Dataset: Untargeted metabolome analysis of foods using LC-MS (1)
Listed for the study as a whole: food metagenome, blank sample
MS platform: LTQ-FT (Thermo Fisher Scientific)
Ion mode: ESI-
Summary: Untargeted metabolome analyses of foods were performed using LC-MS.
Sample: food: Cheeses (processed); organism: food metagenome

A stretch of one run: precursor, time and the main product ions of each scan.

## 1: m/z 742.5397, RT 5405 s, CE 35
<Mz>281.273 478.418 480.397</Mz>
<i>100 12 3</i>

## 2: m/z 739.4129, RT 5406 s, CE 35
<Mz>241.137 281.333 387.367 419.455 474.512 482.272 581.613 661.732 662.609 664.920 687.538 689.358 693.161 693.848</Mz>
<i>4 5 3 6 4 8 5 24 11 3 3 6 100 3</i>

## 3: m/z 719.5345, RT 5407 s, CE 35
<Mz>659.578 660.575</Mz>
<i>100 4</i>

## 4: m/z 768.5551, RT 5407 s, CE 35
<Mz>283.298 305.337 307.261 480.416</Mz>
<i>40 100 6 18</i>

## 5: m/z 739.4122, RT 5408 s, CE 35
<Mz>278.887 397.349 415.406 419.236 581.491 661.756 677.671 687.009 689.729 693.321 695.479 711.570 721.403 722.376</Mz>
<i>4 14 4 9 24 10 3 4 9 100 2 3 15 3</i>

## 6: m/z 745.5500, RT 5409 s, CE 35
<Mz>480.411 681.095 685.540</Mz>
<i>4 2 100</i>

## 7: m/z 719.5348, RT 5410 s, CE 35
<Mz>659.601 660.484</Mz>
<i>100 2</i>

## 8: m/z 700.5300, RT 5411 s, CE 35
<Mz>279.308 280.260 281.268 418.334 436.376</Mz>
<i>6 4 100 4 26</i>

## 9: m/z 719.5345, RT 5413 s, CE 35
<Mz>659.584 660.584</Mz>
<i>100 3</i>

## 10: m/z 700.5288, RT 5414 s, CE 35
<Mz>279.303 281.286 418.409 436.366 437.414</Mz>
<i>6 100 7 23 2</i>

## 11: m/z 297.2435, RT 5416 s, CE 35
<Mz>141.078 169.138 171.130 183.111 185.083 197.153 253.181 261.278 279.238</Mz>
<i>2 20 8 9 26 6 5 2 100</i>

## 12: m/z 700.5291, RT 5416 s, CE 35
<Mz>279.264 281.271 418.463 436.420</Mz>
<i>7 100 7 23</i>

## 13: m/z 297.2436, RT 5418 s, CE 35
<Mz>141.066 155.159 169.099 171.116 183.087 185.110 197.219 227.227 251.185 279.264</Mz>
<i>3 2 16 6 12 57 5 2 5 100</i>

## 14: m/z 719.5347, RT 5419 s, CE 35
<Mz>659.902 660.651 661.599</Mz>
<i>12 100 39</i>

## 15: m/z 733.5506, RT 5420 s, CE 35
<Mz>645.464 646.459 673.028 673.702</Mz>
<i>4 4 13 100</i>

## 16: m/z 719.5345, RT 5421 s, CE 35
<Mz>659.806 660.614 661.613</Mz>
<i>11 73 100</i>

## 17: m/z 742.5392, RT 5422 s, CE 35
<Mz>279.289 280.281 281.334 282.223 284.277 478.320 479.398 480.306</Mz>
<i>15 7 100 46 3 11 5 2</i>

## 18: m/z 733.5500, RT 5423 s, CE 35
<Mz>645.371 672.716 673.636</Mz>
<i>6 10 100</i>

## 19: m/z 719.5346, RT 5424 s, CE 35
<Mz>659.911 660.647 661.592</Mz>
<i>13 100 38</i>

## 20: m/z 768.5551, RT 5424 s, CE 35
<Mz>283.339 284.357 305.308 306.308 307.291 480.317 481.336 701.587</Mz>
<i>36 13 100 25 6 13 5 2</i>

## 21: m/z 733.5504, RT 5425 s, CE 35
<Mz>645.393 672.745 673.612</Mz>
<i>6 11 100</i>

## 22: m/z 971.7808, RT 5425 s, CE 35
<Mz>297.349 659.569</Mz>
<i>3 100</i>

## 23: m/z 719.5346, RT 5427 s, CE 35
<Mz>659.581</Mz>
<i>100</i>

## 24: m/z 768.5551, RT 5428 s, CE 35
<Mz>283.291 284.313 305.287 306.374 480.382 481.446 701.548</Mz>
<i>34 10 100 31 14 3 4</i>

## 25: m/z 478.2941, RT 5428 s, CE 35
<Mz>152.975 196.055 211.009 214.067 272.159 318.284 397.393 416.804 417.513 434.398 459.408 460.388 461.329 463.315</Mz>
<i>6 100 3 59 5 5 6 11 26 8 10 10 19 3</i>

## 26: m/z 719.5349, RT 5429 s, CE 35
<Mz>659.599</Mz>
<i>100</i>

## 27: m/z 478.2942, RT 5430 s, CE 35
<Mz>196.099 281.285</Mz>
<i>2 100</i>

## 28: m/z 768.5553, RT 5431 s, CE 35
<Mz>283.307 284.299 305.293 306.309 307.292 480.396 481.432 502.337</Mz>
<i>38 11 100 38 6 14 5 2</i>

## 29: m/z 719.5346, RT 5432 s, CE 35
<Mz>659.579</Mz>
<i>100</i>

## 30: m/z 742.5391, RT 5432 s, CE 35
<Mz>279.254 281.334 478.419</Mz>
<i>16 100 9</i>

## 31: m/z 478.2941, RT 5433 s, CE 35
<Mz>281.316</Mz>
<i>100</i>

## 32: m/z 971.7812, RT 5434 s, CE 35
<Mz>297.333 659.604 912.667</Mz>
<i>3 100 3</i>

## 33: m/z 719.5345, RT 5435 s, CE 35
<Mz>659.553 660.601</Mz>
<i>100 2</i>

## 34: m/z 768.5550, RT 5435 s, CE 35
<Mz>305.261 480.349 700.549</Mz>
<i>100 20 3</i>

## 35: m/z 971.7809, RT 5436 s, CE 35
<Mz>659.672 912.626</Mz>
<i>100 3</i>

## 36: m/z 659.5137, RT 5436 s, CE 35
<Mz>339.305 403.018 421.361 428.216 435.496 449.350 570.588 588.536 589.773 601.447 614.898 621.189 641.733 643.462</Mz>
<i>3 7 100 4 7 80 48 67 7 14 10 19 5 19</i>

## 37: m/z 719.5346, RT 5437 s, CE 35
<Mz>659.603 660.552</Mz>
<i>100 2</i>

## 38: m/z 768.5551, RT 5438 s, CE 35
<Mz>283.348 305.355 307.253 480.359 700.458</Mz>
<i>34 100 7 16 3</i>

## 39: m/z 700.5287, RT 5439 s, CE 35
<Mz>279.244 280.202 281.300 418.350 436.355</Mz>
<i>5 4 100 3 19</i>

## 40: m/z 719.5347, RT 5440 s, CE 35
<Mz>659.573</Mz>
<i>100</i>

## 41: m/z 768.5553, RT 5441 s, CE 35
<Mz>281.288 283.319 305.294 480.386 700.539</Mz>
<i>2 46 100 18 3</i>

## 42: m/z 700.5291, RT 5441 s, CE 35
<Mz>279.293 375.288 418.440 419.110 436.337 437.349 438.199 447.892</Mz>
<i>20 6 20 4 100 13 4 3</i>

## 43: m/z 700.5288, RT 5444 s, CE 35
<Mz>279.245 281.298 418.439 436.375 437.395</Mz>
<i>4 100 3 21 2</i>

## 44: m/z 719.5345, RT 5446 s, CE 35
<Mz>659.874 660.643 661.596</Mz>
<i>14 100 80</i>

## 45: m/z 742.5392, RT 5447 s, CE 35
<Mz>279.167 281.314 282.305 283.295 478.344 479.423 480.478 481.551</Mz>
<i>17 100 31 5 14 4 2 2</i>

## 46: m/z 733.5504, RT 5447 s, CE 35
<Mz>645.383 646.578 673.562</Mz>
<i>4 3 100</i>

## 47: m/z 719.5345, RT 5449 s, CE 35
<Mz>659.791 660.604 661.617</Mz>
<i>11 100 40</i>

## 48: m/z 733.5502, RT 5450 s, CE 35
<Mz>645.403 646.462 673.553</Mz>
<i>4 3 100</i>

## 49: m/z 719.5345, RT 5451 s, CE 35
<Mz>659.886 660.695 661.637</Mz>
<i>8 51 100</i>

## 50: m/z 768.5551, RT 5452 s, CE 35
<Mz>281.334 283.290 305.310 306.353 307.355 480.385 481.465</Mz>
<i>3 31 100 29 5 14 4</i>

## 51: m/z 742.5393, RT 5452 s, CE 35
<Mz>279.279 281.293 282.288 284.260 460.402 478.419 479.424</Mz>
<i>17 100 43 3 3 10 8</i>

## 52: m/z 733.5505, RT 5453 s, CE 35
<Mz>645.483 646.611 672.750 673.627</Mz>
<i>6 2 13 100</i>

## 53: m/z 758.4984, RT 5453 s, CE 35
<Mz>255.268 279.350 281.230 391.310 409.412 415.286 417.421 671.439 690.479 700.640</Mz>
<i>3 3 3 13 6 8 2 100 2 4</i>

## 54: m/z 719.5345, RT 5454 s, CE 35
<Mz>659.588</Mz>
<i>100</i>

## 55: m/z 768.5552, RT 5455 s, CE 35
<Mz>281.309 283.317 284.341 305.290 306.307 307.228 480.356 481.346</Mz>
<i>3 33 9 100 20 8 19 6</i>

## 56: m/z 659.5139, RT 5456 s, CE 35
<Mz>227.208 255.305 357.096 417.282 431.430 447.459 449.421 570.570 588.618 591.460 605.299 626.971 629.788 641.401</Mz>
<i>7 5 7 8 6 6 51 7 100 8 4 6 8 5</i>

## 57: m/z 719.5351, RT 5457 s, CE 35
<Mz>659.573</Mz>
<i>100</i>

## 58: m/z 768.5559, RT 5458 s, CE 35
<Mz>283.326 305.311 306.324 307.315 480.407 481.477 502.300</Mz>
<i>36 100 23 6 19 4 2</i>

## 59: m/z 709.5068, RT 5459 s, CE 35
<Mz>659.665</Mz>
<i>100</i>

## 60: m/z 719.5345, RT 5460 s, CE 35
<Mz>659.597</Mz>
<i>100</i>

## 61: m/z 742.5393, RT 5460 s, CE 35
<Mz>279.292 281.236 478.435 480.396</Mz>
<i>16 100 14 3</i>

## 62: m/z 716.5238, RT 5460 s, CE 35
<Mz>281.276 283.346 452.294 478.390 480.351 680.536</Mz>
<i>100 55 15 3 28 8</i>

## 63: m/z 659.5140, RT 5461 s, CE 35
<Mz>354.937 421.478 449.475 569.297 570.369 571.656 588.630 591.569 613.053 614.321 615.151 623.327 641.455 643.724</Mz>
<i>8 100 51 18 27 8 81 15 21 18 8 11 12 9</i>

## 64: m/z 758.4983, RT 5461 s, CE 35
<Mz>255.247 391.355 409.307 415.301 417.392 671.491</Mz>
<i>5 16 2 8 4 100</i>

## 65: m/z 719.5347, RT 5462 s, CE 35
<Mz>659.619</Mz>
<i>100</i>

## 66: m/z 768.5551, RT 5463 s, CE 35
<Mz>305.312 307.374 480.467 700.671</Mz>
<i>100 5 16 4</i>

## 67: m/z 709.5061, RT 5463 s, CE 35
<Mz>648.591 659.562</Mz>
<i>2 100</i>

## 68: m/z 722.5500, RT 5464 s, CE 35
<Mz>635.537 661.578 662.680 692.518</Mz>
<i>3 100 49 8</i>

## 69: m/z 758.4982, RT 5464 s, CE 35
<Mz>255.249 279.292 391.256 409.384 415.250 417.296 671.389 700.499 740.581</Mz>
<i>7 5 15 7 6 4 100 3 4</i>

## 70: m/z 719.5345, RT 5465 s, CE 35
<Mz>659.603 660.639</Mz>
<i>100 5</i>

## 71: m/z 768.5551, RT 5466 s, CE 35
<Mz>283.302 305.312 480.450</Mz>
<i>38 100 18</i>

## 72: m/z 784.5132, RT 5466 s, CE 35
<Mz>279.293 281.346 415.249 417.287 419.200 435.481 454.261 697.401 716.522</Mz>
<i>3 5 5 10 5 3 8 100 3</i>

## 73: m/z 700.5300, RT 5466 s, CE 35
<Mz>279.336 281.248 436.364</Mz>
<i>6 100 24</i>

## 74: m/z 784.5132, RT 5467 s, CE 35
<Mz>281.271 283.284 415.344 416.354 417.309 418.329 419.427 435.399 454.228 697.445 698.536 716.462</Mz>
<i>5 3 4 3 12 5 3 4 3 100 64 3</i>

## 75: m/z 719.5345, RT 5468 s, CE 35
<Mz>659.584</Mz>
<i>100</i>

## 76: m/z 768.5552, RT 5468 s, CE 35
<Mz>281.311 283.353 305.359 307.290 480.379 700.610</Mz>
<i>4 38 100 6 19 3</i>

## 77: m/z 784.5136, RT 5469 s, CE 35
<Mz>279.208 415.364 417.306 419.329 435.378 454.284 697.395 716.582</Mz>
<i>3 4 13 5 2 5 100 3</i>

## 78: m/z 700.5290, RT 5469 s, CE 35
<Mz>279.262 280.327 281.278 418.396 436.324</Mz>
<i>3 5 100 4 20</i>

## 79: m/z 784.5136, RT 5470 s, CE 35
<Mz>279.347 281.275 415.169 417.421 418.380 419.370 435.384 454.146 697.437 698.515 716.503</Mz>
<i>2 6 3 9 3 5 4 4 100 46 3</i>

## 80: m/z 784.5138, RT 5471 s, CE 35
<Mz>279.325 281.337 415.324 417.275 419.423 435.368 454.262 697.400 716.516</Mz>
<i>3 6 4 13 5 3 5 100 3</i>

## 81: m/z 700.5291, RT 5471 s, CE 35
<Mz>279.293 281.354 418.260 436.395</Mz>
<i>5 100 5 23</i>

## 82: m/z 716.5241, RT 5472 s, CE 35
<Mz>253.224 254.274 255.234 281.280 282.317 283.309 452.395 462.465 478.338 480.379 481.382 680.550</Mz>
<i>100 15 34 84 13 44 13 4 3 19 2 2</i>

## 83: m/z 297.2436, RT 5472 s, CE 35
<Mz>167.094 169.087 171.107 183.109 185.066 253.271 261.197 279.261</Mz>
<i>2 31 7 6 60 13 2 100</i>

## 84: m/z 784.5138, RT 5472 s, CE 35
<Mz>282.344 415.242 416.355 417.300 418.313 419.302 420.357 435.413 454.355 455.286 697.439 698.446 716.650 717.544</Mz>
<i>3 8 3 15 5 6 4 3 4 3 100 80 3 2</i>

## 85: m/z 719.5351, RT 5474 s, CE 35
<Mz>660.544 661.623</Mz>
<i>74 100</i>

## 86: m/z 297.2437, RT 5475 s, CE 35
<Mz>167.107 169.065 171.138 183.033 185.074 279.309</Mz>
<i>2 32 5 11 47 100</i>

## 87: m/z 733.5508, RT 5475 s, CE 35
<Mz>645.577 673.573</Mz>
<i>5 100</i>

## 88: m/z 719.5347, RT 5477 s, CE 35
<Mz>660.555 661.612</Mz>
<i>100 36</i>

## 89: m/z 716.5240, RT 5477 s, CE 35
<Mz>253.247 254.209 255.321 281.302 282.328 283.326 284.285 452.436 478.328 479.849 480.459 481.464</Mz>
<i>100 15 38 94 20 49 7 16 3 4 24 3</i>

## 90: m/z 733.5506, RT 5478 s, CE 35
<Mz>645.526 673.551</Mz>
<i>5 100</i>

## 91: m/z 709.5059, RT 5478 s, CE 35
<Mz>659.642</Mz>
<i>100</i>
